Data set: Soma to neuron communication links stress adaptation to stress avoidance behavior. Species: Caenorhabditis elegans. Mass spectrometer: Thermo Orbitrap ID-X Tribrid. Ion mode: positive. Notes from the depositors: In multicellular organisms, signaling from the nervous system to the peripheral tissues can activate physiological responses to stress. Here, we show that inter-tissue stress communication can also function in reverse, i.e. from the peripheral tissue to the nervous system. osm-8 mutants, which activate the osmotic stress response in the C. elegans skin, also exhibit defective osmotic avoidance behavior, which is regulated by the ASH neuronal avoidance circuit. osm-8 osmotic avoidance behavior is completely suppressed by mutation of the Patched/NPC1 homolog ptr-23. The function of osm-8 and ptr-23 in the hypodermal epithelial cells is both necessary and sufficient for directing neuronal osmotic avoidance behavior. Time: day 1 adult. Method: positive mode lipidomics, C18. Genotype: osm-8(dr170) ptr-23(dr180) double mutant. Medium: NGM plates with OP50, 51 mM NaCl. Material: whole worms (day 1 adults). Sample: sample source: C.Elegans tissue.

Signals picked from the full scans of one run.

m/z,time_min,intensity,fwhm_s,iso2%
814.560,6.52,3.5e5,12,-
385.331,6.52,2.6e5,11,-
800.543,6.52,1.7e5,24,-
688.491,6.55,5.8e5,9,-
864.494,6.55,3.5e5,14,-
814.538,6.58,1.9e6,11,16
838.558,6.58,1.3e6,11,-
338.342,6.58,1.0e6,8,-
774.506,6.58,4.4e5,6,-
913.642,6.58,3.5e5,12,-
837.528,6.60,4.8e5,12,-
1262.289,6.60,2.6e5,9,-
827.607,6.60,2.5e5,11,-
927.658,6.60,2.4e5,11,-
826.589,6.63,1.7e6,11,-
826.497,6.63,1.4e6,12,-
383.388,6.63,1.1e6,8,-
826.471,6.63,7.8e5,11,-
1250.294,6.63,7.3e5,9,-
826.457,6.63,5.1e5,9,-
943.652,6.63,2.4e5,12,-
930.523,6.63,1.7e5,17,-
865.496,6.65,1.9e5,15,-
854.590,6.68,3.8e5,12,-
794.533,6.68,2.8e5,6,-
776.543,6.68,2.6e5,18,-
762.527,6.68,2.1e5,8,-
875.538,6.68,2.0e5,14,-
540.447,6.68,1.7e5,32,-
810.564,6.70,3.4e5,14,-
676.491,6.73,4.3e5,8,-
408.259,6.73,3.5e5,21,-
492.402,6.73,3.4e5,8,-
404.228,6.73,2.1e5,56,-
462.306,6.73,2.1e5,33,-
470.420,6.75,1.6e6,8,-
786.564,6.75,1.2e6,9,-
840.571,6.75,3.9e5,17,-
515.478,6.75,3.9e5,6,-
420.259,6.75,3.7e5,23,-
